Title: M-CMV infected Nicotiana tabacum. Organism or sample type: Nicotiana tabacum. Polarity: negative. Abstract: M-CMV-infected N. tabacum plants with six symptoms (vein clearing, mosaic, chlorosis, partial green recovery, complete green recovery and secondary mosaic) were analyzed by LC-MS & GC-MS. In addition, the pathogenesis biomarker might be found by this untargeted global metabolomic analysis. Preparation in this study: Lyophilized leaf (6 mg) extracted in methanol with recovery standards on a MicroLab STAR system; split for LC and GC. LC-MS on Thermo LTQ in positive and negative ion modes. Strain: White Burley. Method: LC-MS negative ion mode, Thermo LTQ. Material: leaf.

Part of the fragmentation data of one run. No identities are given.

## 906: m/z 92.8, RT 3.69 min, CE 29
LARGE: 92.8 | SMALL: 62.0 74.0 90.0

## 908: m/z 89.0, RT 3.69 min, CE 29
LARGE: 88.8 | SMALL: 70.9

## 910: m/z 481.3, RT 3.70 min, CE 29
LARGE: 449.2 | MEDIUM: 173.0 307.1 450.3

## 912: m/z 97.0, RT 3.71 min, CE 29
LARGE: 96.8 | SMALL: 52.7

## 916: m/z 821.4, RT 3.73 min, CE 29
LARGE: 698.2 699.3 803.4 | MEDIUM: 771.4 804.5 | SMALL: 666.3 789.4

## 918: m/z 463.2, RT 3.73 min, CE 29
LARGE: 209.1 445.1 | MEDIUM: 253.2

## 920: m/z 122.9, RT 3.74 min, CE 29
LARGE: 122.8 | SMALL: 77.8 90.7 93.8 103.9 105.0 108.8

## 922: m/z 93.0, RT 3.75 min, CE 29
LARGE: 92.8 | SMALL: 71.9

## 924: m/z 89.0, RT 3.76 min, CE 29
LARGE: 88.7 | MEDIUM: 87.8

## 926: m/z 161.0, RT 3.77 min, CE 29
LARGE: 88.7 96.9 100.8 112.8 116.7 130.9 132.8 160.8 | MEDIUM: 58.8 72.7 80.8 82.9 84.8 98.7 114.5 124.9 128.8 129.7 132.1 134.1 142.3 143.0 | SMALL: 87.8

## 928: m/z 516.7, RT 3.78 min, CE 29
LARGE: 337.1 350.9 | MEDIUM: 191.0 215.0 | SMALL: 352.0

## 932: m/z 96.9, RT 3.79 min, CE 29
LARGE: 96.7 | SMALL: 52.8
